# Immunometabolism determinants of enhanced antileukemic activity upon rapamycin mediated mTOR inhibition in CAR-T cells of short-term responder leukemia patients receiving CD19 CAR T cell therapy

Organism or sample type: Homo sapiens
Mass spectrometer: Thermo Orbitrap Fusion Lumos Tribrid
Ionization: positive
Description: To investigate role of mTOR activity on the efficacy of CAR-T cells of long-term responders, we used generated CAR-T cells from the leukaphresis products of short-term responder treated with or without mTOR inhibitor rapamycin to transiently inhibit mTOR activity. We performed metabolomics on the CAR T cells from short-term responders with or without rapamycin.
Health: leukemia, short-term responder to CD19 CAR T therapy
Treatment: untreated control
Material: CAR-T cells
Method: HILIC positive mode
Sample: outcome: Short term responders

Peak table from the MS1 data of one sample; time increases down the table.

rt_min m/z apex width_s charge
3.17 834.5993 1.3e5 13 -
3.18 144.9908 2.0e5 16 -
3.18 762.5963 1.4e5 9 -
3.19 633.5812 1.3e5 13 -
3.22 139.0502 1.5e5 27 -
3.23 144.9882 4.1e5 32 -
3.24 97.0760 6.3e5 6 -
3.24 274.2742 3.4e5 132 -
3.25 81.0447 8.0e5 7 -
3.25 548.3275 1.7e5 70 -
3.26 808.5841 4.1e5 16 1
3.26 744.5530 3.6e5 23 -
3.26 811.6030 2.7e5 20 -
3.27 836.6143 1.8e5 14 -
3.29 810.5993 5.2e5 20 -
3.29 98.0601 1.2e5 56 -
3.30 169.9659 1.9e5 31 -
3.31 705.5880 8.6e5 140 -
3.31 796.6204 1.2e5 15 -
3.33 321.3153 1.3e5 41 -
3.34 813.6187 1.3e5 18 -
3.35 355.0632 4.4e5 9 -
3.35 356.0682 2.0e5 13 -
3.35 768.5893 1.8e5 13 -
3.36 102.1312 7.5e5 16 -
3.36 178.2867 2.1e5 6 -
3.36 806.5683 1.3e5 16 -
3.37 103.9553 1.4e6 24 -
3.37 383.1744 3.0e5 10 -
3.37 181.0334 1.3e5 15 -
3.38 706.5926 3.9e5 103 1
3.38 144.9752 3.0e5 13 -
3.38 812.6137 2.5e5 13 -
3.38 102.1235 2.4e5 6 -
3.39 782.5689 4.4e5 16 1
3.39 258.2792 2.1e5 11 -
3.40 200.1281 1.6e5 78 -
3.41 167.0928 1.6e5 9 -
3.42 81.0447 6.7e5 2 -
3.43 97.0760 6.3e5 9 -
3.43 814.6303 2.2e5 18 1
3.43 153.1022 1.3e5 9 -
3.43 744.5892 1.2e5 26 1
3.44 110.1305 1.3e5 26 -
3.45 136.0618 1.5e6 9 -
3.45 218.0925 5.2e5 64 -
3.45 103.1339 1.2e5 15 -
3.46 651.5346 2.0e5 34 -
3.46 719.5770 1.3e5 21 -
3.46 210.1601 1.3e5 39 -
3.46 254.1752 1.2e5 56 -
3.47 97.0760 6.1e5 3 -
3.48 675.5427 1.4e5 13 -
3.49 145.0760 1.9e5 16 -
3.49 254.0242 1.7e5 40 -
3.49 790.6233 1.3e5 20 -
3.49 772.5838 1.3e5 23 -
3.51 212.1282 1.3e5 52 -
3.52 786.5999 1.4e6 21 1
3.52 282.2793 1.9e5 43 -
3.52 788.6146 9.7e5 22 1
3.52 784.5837 3.8e5 19 -
3.53 810.5621 1.3e5 52 -
3.54 373.0981 1.4e5 28 -
3.55 123.9643 7.6e5 33 -
3.55 785.5876 2.7e5 16 -
3.55 808.5471 1.4e5 38 -
3.56 105.9535 7.3e5 36 -
3.56 187.9569 1.8e5 7 -
3.56 211.9972 1.3e5 6 -
3.57 147.9773 2.1e5 9 -
3.58 267.2068 1.2e5 23 -
3.59 100.0757 6.4e5 7 -
3.59 718.5742 2.0e5 28 -
3.59 184.1082 1.2e5 67 -
3.62 141.0659 2.2e5 51 -
3.62 653.5497 2.1e5 30 -
3.62 774.5999 2.1e5 16 1
3.63 746.6058 4.8e5 17 1
3.63 144.9880 4.3e5 19 -
3.64 141.0910 1.3e5 42 -
3.64 272.2948 1.2e5 8 -
3.65 154.1227 1.2e5 44 -
3.66 655.5653 1.4e5 18 -
3.67 758.5690 4.6e5 18 -
3.67 112.0505 3.0e5 125 -
3.68 196.1444 2.6e5 130 -
3.69 169.0971 1.6e5 26 -
3.70 178.2876 2.3e5 5 -
3.70 200.2373 2.1e5 17 -
3.70 211.9973 1.3e5 4 -
3.71 121.9661 1.4e6 6 -
3.72 230.2480 2.3e5 12 -
3.72 153.1386 1.4e5 61 -
3.72 209.1172 1.3e5 86 -
3.75 231.1241 1.2e5 21 -
3.76 137.0790 6.0e5 32 -
3.76 144.9875 5.1e5 22 -
3.76 144.9850 4.7e5 10 -
3.77 139.1230 8.0e5 24 -
3.77 103.1339 1.3e5 7 -
3.78 732.5533 6.3e5 22 1
3.78 629.5498 4.0e5 42 1
3.78 780.5751 3.2e5 40 -
3.78 786.5634 1.4e5 13 -
3.78 721.5927 1.3e5 20 -
3.78 578.5222 1.2e5 17 -
3.79 102.1221 2.3e5 6 -
3.79 631.5650 1.9e5 34 -
3.79 466.1754 1.6e5 15 -
3.79 373.0983 1.3e5 14 -
3.79 659.5972 1.2e5 20 -
3.80 570.4575 1.3e5 19 -
3.80 237.1123 1.2e5 9 -
3.81 136.0617 1.3e6 6 -
3.81 720.5893 2.3e5 18 -
3.82 734.5687 7.8e5 25 -
3.82 162.9689 1.4e5 105 -
3.82 760.5484 1.4e5 30 -
3.83 449.1490 2.0e5 13 -
3.83 274.1651 1.2e5 86 -
3.85 125.0709 3.9e5 166 -
3.86 136.0618 1.4e6 10 -
3.86 633.5812 1.8e5 31 -
3.86 244.2636 1.6e5 13 -
3.87 139.1230 8.0e5 5 -
3.87 355.0700 4.1e5 121 -
3.87 102.1339 1.6e5 10 -
3.87 87.0441 1.2e5 25 -
3.88 102.1230 2.0e5 5 -
3.88 139.9879 1.3e5 56 -
3.89 193.1334 1.2e5 6 -
3.90 735.5723 4.1e5 21 -
3.90 251.0776 1.9e5 12 -
3.90 152.1070 1.2e5 71 -
3.91 762.5634 7.1e5 46 -
3.91 150.0914 1.2e5 28 -
3.93 121.9661 1.3e6 3 -
3.93 627.5346 3.6e5 86 1
3.93 720.5531 2.0e5 6 -
3.94 692.5584 1.5e5 13 -
3.94 137.0458 2.4e5 9 -
3.94 397.9630 2.0e5 53 -
3.94 321.3154 1.3e5 35 -
3.94 198.1852 1.2e5 79 -
3.96 139.1229 7.8e5 4 -
3.96 127.0866 5.1e5 46 -
3.96 302.3055 1.3e5 86 -
3.96 144.9876 5.3e5 22 -
3.97 408.2229 1.6e5 10 -
3.98 763.5669 3.2e5 46 1
3.99 100.0757 7.1e5 13 -
3.99 707.5412 1.9e5 17 -
4.00 81.0447 7.1e5 4 -
4.00 781.5787 1.7e5 31 -
4.00 126.9719 1.4e5 16 -
4.01 102.1237 2.2e5 10 -
4.02 706.5375 4.2e5 20 -
4.03 121.9661 1.1e6 3 -
4.03 131.9617 1.2e5 9 -
4.07 130.1590 7.4e5 4 -
4.08 139.1230 7.8e5 6 -
4.09 81.0447 7.5e5 10 -
4.09 144.9754 2.6e5 10 -
4.10 97.0760 5.9e5 17 -
4.10 214.2530 1.5e5 98 -
4.10 254.1752 1.3e5 39 -
4.12 334.1863 1.7e5 19 -
4.12 211.1329 1.2e5 10 -
4.13 136.0617 1.3e6 8 -
4.13 102.1310 6.6e5 13 -
4.13 337.1428 1.9e5 29 -
4.14 178.2876 1.7e5 8 -
4.16 111.0552 2.1e5 26 -
4.16 548.3271 1.2e5 5 -
4.17 136.0618 1.3e6 14 -
4.17 138.0913 5.5e5 90 1
4.17 144.9882 4.1e5 21 -
4.17 256.2636 1.2e5 39 -
4.17 75.0553 1.2e5 68 -
4.18 311.2330 1.2e5 9 -
4.19 99.0553 5.5e5 11 -
4.20 137.0790 6.5e5 16 -
4.20 119.0685 3.4e5 46 -
4.21 121.9661 1.3e6 4 -
4.21 139.1230 8.0e5 12 -
4.21 373.0983 1.2e5 42 -
4.22 100.0757 6.6e5 8 -
4.27 154.0863 1.2e5 51 -
4.27 333.3346 1.2e5 33 -
4.28 97.0760 6.7e5 12 -
4.29 451.1647 1.3e5 11 -
4.30 99.0553 6.2e5 9 -
4.31 144.9754 2.7e5 5 -
4.31 274.9551 1.7e5 47 -
4.32 103.1339 1.3e5 5 -
4.33 102.1342 1.6e5 20 -
4.33 244.2273 1.2e5 36 -
4.34 121.9661 1.4e6 9 -
4.34 139.1229 7.7e5 5 -
4.34 165.0911 1.3e5 51 -
4.35 81.0447 7.5e5 11 -
4.38 731.6060 1.4e5 40 -
4.39 139.1229 6.8e5 3 -
4.39 364.1423 2.1e5 53 -
4.39 360.3625 1.6e5 80 -
4.39 137.0457 1.4e5 18 -
4.40 102.1213 1.4e5 9 -
4.43 127.0865 7.6e5 30 -
4.43 100.0757 7.2e5 5 -
4.43 113.0709 4.8e5 36 -
4.44 99.0553 6.8e5 12 -
4.44 144.9850 4.9e5 7 -
4.44 102.1235 1.9e5 3 -
4.46 138.0913 5.0e5 15 -
4.49 97.0760 6.2e5 9 -
4.49 144.9753 2.7e5 11 -
4.50 121.9661 1.3e6 7 -
4.51 127.0865 7.8e5 4 -
4.51 147.0552 1.7e5 59 -
4.52 100.0757 7.6e5 8 -
4.52 87.0440 1.3e5 43 -
4.53 81.0447 7.2e5 12 -
4.54 103.1340 1.5e5 10 -
4.54 238.1440 1.3e5 36 -
4.55 139.1230 7.8e5 9 -
4.57 102.1236 2.6e5 4 -
4.58 148.0968 6.7e5 83 -
4.58 254.0243 1.5e5 21 -
4.58 236.1647 1.2e5 19 -
4.59 127.0865 8.3e5 5 -
4.60 139.1229 7.9e5 4 -
4.60 137.0709 1.5e5 124 -
4.60 149.0708 1.3e5 80 -
4.61 145.0971 1.8e5 42 -
4.62 99.0552 6.1e5 5 -
4.62 282.2793 4.7e5 18 -
4.63 211.1440 1.2e5 8 -
4.64 86.0600 7.0e5 8 -
4.65 214.9875 1.6e5 55 -
4.66 139.1229 7.0e5 4 -
4.66 100.0757 6.6e5 5 -
4.66 102.1239 2.3e5 4 -
4.67 121.9661 1.1e6 4 -
4.67 97.0760 6.0e5 7 -
4.67 300.2899 4.1e5 19 1
4.68 103.1339 1.3e5 5 -
4.70 283.2826 1.2e5 13 -
4.71 86.0600 8.1e5 4 -
4.72 121.9661 1.5e6 4 -
4.72 144.9884 5.4e5 15 -
4.72 146.9881 2.4e5 4 -
4.72 268.9988 1.2e5 8 -
4.73 144.9882 3.8e5 11 -
4.74 86.0600 8.7e5 2 -
4.75 144.9752 2.4e5 4 -
4.75 272.1858 1.6e5 36 -
4.77 704.5779 1.2e6 102 -
4.77 102.1232 2.7e5 6 -
4.77 570.4573 1.4e5 35 -
4.77 496.4210 1.4e5 26 -
4.77 140.0018 1.2e5 68 -
4.78 121.9661 1.5e6 6 -
4.78 136.0617 6.9e5 2 -
4.78 146.9832 1.9e5 12 -
4.78 610.1842 1.2e5 29 -
4.79 346.1316 1.6e5 18 -
4.79 238.1915 1.4e5 69 -
4.79 855.5724 1.3e5 11 -
4.80 129.1022 1.3e5 20 -
4.81 86.0600 1.0e6 4 -
4.81 139.1230 7.4e5 9 -
4.81 107.0491 4.5e5 63 -
4.82 100.0756 6.5e5 3 -
4.82 854.5681 2.1e5 15 -
4.82 445.1201 1.5e5 6 -
4.82 231.1241 1.2e5 31 -
4.83 102.1233 2.1e5 2 -
4.83 254.0243 1.4e5 25 -
4.84 858.5985 3.4e5 15 -
4.84 103.1339 1.5e5 7 -
4.85 864.6459 2.4e5 21 -
4.86 790.5743 2.9e5 12 1
4.86 183.1492 1.3e5 11 -
4.86 194.1176 1.2e5 41 -
4.86 167.1543 1.2e5 6 -
4.87 127.0502 1.2e5 13 -
4.88 121.9661 1.3e6 7 -
4.88 856.5840 3.0e5 16 -
4.90 86.0600 1.3e6 6 -
4.90 862.6294 2.1e5 18 1
4.90 859.6024 1.9e5 15 -
4.90 432.2801 1.3e5 21 -
4.91 820.6209 5.5e5 14 -
4.91 818.6054 2.9e5 13 1
4.91 831.5724 2.0e5 19 -
4.91 230.2480 1.7e5 29 -
4.91 212.1282 1.3e5 74 -
4.91 237.1122 1.2e5 6 -
4.92 129.0658 3.9e5 22 -
4.93 766.5743 1.3e6 13 -
4.93 157.9745 1.4e5 8 -
4.94 81.0447 7.4e5 3 -
4.94 830.5688 3.9e5 10 -
4.94 822.6363 3.3e5 20 -
4.94 860.6142 2.8e5 17 1
4.94 857.5875 2.2e5 11 -
4.94 143.0816 1.9e5 63 -
4.94 429.0889 1.4e5 20 -
4.94 865.6504 1.4e5 16 -
4.95 99.0553 7.1e5 18 -
4.95 127.0865 5.1e5 17 -
4.95 821.6243 3.3e5 15 -
4.95 284.3313 1.5e5 17 -
4.95 123.0916 1.3e5 22 -
4.96 767.5776 6.8e5 11 -
4.96 138.0913 6.1e5 53 -
4.96 213.1133 2.7e5 50 -
4.96 824.6519 2.2e5 23 -
4.96 866.6605 1.5e5 19 -
4.96 321.3154 1.2e5 11 -
4.96 262.1915 1.2e5 48 -
4.97 139.1229 8.2e5 10 -
4.98 86.0600 1.5e6 7 -
4.99 144.9753 2.4e5 7 -
4.99 144.9909 1.9e5 11 -
5.00 103.1339 1.6e5 6 -
5.00 304.3003 1.3e5 5 -
5.01 822.5990 2.8e5 14 -
5.01 512.4158 1.3e5 6 -
5.02 825.6572 1.3e5 7 -
5.03 75.0997 4.9e5 61 -
5.03 97.0760 4.9e5 9 -
5.04 832.5846 1.4e6 15 1
5.04 100.0757 7.4e5 10 -
5.04 97.0396 2.2e5 21 -
5.04 165.1386 1.7e5 7 -
5.04 823.6025 1.4e5 18 -
5.04 823.6409 2.0e5 23 -
5.04 134.0964 1.5e5 23 -
5.04 610.1839 1.3e5 8 -
5.06 81.0447 7.0e5 7 -
5.06 99.0552 6.7e5 9 -
5.06 115.1229 2.5e5 104 -
5.07 114.0661 4.4e5 3 -
5.07 565.5666 1.4e5 6 -
5.07 445.1201 1.3e5 7 -
5.08 203.2199 1.5e5 60 -
5.09 701.5592 1.7e5 50 -
5.10 114.0661 1.4e6 2 -
5.10 121.9661 1.4e6 5 -
5.10 792.5898 6.6e5 31 1
5.10 144.9887 4.2e5 23 -
5.10 109.0760 2.5e5 62 -
5.10 841.6493 1.8e5 16 -
5.10 146.9873 1.7e5 7 -
5.10 72.0807 1.5e5 29 -
5.10 152.1071 1.2e5 21 -
5.11 838.6293 1.0e6 20 1
5.11 144.9866 4.8e5 62 -
5.11 90.0665 1.5e5 17 -
5.11 297.0827 1.4e5 24 -
5.12 872.7083 1.8e5 14 -
5.12 870.6935 1.6e5 13 -
5.13 100.0757 6.9e5 4 -
5.13 144.9876 6.8e5 11 -
5.13 782.6042 2.6e5 7 1
5.15 139.1229 8.2e5 11 -
5.15 146.9832 2.2e5 11 -
5.15 844.6766 1.7e5 17 -
5.15 163.1230 1.2e5 11 -
5.15 229.1996 1.2e5 4 -
5.15 172.1332 1.2e5 8 -
5.16 75.0997 5.6e5 8 -
5.16 840.6437 3.5e5 22 -
5.16 218.1541 1.6e5 17 -
5.16 512.4154 1.5e5 8 -
5.16 89.8426 1.5e5 14 -
5.16 157.9745 1.2e5 16 -
5.17 550.6287 7.1e5 18 1
5.17 432.2802 1.2e5 11 -
5.18 770.6038 8.7e5 31 -
5.18 843.6661 2.0e5 15 -
5.18 118.0862 1.3e5 27 -
5.18 820.5826 1.2e5 12 -
5.20 777.5622 9.1e5 19 -
5.20 797.5869 3.5e5 9 -
5.20 758.6058 2.0e5 25 -
5.20 184.1081 1.4e5 56 -
5.20 496.4210 1.4e5 16 -
5.21 81.0447 8.1e5 13 -
5.21 774.5427 7.9e5 15 1
5.21 99.0553 6.3e5 3 -
5.21 798.6341 5.5e5 25 -
5.21 842.6619 3.8e5 15 -
5.21 762.5446 2.0e5 14 -
5.21 343.2955 1.2e5 7 -
5.21 181.0286 1.2e5 105 -
5.22 795.5714 1.4e5 6 -
5.23 121.9661 1.4e6 4 -
